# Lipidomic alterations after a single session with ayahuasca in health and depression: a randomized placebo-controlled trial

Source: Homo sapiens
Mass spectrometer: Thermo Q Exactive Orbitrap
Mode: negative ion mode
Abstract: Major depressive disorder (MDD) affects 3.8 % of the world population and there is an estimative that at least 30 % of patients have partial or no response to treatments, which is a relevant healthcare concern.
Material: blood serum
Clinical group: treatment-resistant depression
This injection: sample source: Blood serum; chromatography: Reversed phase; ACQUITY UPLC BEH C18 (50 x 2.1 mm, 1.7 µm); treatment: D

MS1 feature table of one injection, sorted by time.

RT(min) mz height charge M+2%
3.18 213.0769 5.8e4 - -
3.18 130.0954 5.6e4 - -
3.19 141.0113 2.5e5 - -
3.19 229.1443 7.9e4 - -
3.19 471.8822 6.8e4 - -
3.19 149.0094 6.4e4 - -
3.19 375.2023 6.2e4 - -
3.20 146.9601 1.4e5 - -
3.20 351.2207 5.8e4 - -
3.22 345.1553 6.3e4 - -
3.22 335.8963 5.7e4 - -
3.23 258.9163 6.6e4 - -
3.23 230.0281 5.7e4 - -
3.23 136.8630 5.6e4 - -
3.24 139.0071 5.8e4 - -
3.25 426.8528 5.8e4 - -
3.25 319.0337 5.7e4 - -
3.26 463.0123 1.9e5 - -
3.26 412.9502 1.1e5 - -
3.26 275.9712 7.7e4 - -
3.26 216.9842 7.7e4 - -
3.26 334.9385 7.4e4 - -
3.26 286.9509 7.0e4 - -
3.26 285.2073 6.0e4 - -
3.26 390.2943 5.7e4 - -
3.28 365.8886 1.6e5 - -
3.28 274.9624 8.5e4 - -
3.28 111.0200 7.4e4 - -
3.28 127.0765 7.1e4 - -
3.28 396.1461 6.7e4 - -
3.28 211.0977 6.1e4 - -
3.29 510.9179 6.8e4 - -
3.30 428.9150 1.5e5 - -
3.30 146.9601 1.2e5 - -
3.30 114.9363 8.9e4 - -
3.30 141.0267 7.2e4 - -
3.30 338.9133 6.3e4 - -
3.31 270.8987 1.4e5 - -
3.31 249.1496 9.3e4 - -
3.31 283.1914 7.1e4 - -
3.31 294.9425 6.7e4 - -
3.31 169.1234 6.5e4 - -
3.31 217.0249 5.9e4 - -
3.33 203.9908 2.1e5 - -
3.33 368.9029 7.6e4 - -
3.33 122.0247 7.3e4 - -
3.33 188.9718 6.9e4 - -
3.33 252.9699 6.4e4 - -
3.34 216.9157 1.8e5 - -
3.34 568.9479 1.3e5 - -
3.34 125.9000 9.7e4 - -
3.34 146.9609 9.5e4 - -
3.34 339.2902 6.9e4 - -
3.34 301.1294 6.2e4 - -
3.35 287.9115 3.3e5 - -
3.35 360.9766 3.2e5 - -
3.35 334.8966 3.1e5 - -
3.35 396.9823 1.5e5 - -
3.35 221.9994 1.3e5 - -
3.35 470.8850 8.3e4 - -
3.36 188.0353 1.5e5 - -
3.36 271.9255 8.7e4 - -
3.36 470.2615 6.0e4 - -
3.38 174.9924 3.0e5 - -
3.38 330.8926 2.5e5 - -
3.38 532.9814 2.1e5 - -
3.38 216.9183 2.1e5 - -
3.38 538.9982 2.1e5 - -
3.38 550.8396 9.7e4 - -
3.38 319.9963 8.9e4 - -
3.38 267.2330 8.0e4 - -
3.38 358.9511 8.0e4 - -
3.38 494.8987 7.4e4 - -
3.39 614.9842 1.7e5 - -
3.39 547.8626 1.2e5 - -
3.39 442.9795 1.2e5 - -
3.39 468.8368 1.0e5 - -
3.39 416.9740 7.5e4 - -
3.39 357.1919 7.4e4 - -
3.39 343.1760 7.0e4 - -
3.39 215.1652 6.2e4 - -
3.40 219.9991 1.1e5 - -
3.40 141.0618 1.0e5 - -
3.40 194.9817 9.1e4 - -
3.40 353.9294 8.2e4 - -
3.40 412.9373 7.6e4 - -
3.40 165.0408 7.2e4 - -
3.40 471.8831 6.8e4 - -
3.40 212.9284 6.4e4 - -
3.41 476.9845 2.7e5 - -
3.41 390.9137 2.4e5 - -
3.41 217.0874 2.0e5 - -
3.41 330.9470 1.7e5 - -
3.41 408.8696 1.4e5 - -
3.41 224.9928 1.4e5 - -
3.41 222.9764 1.3e5 - -
3.41 344.0384 1.1e5 - -
3.41 238.9958 9.7e4 - -
3.41 345.0344 9.6e4 - -
3.41 442.0198 9.0e4 - -
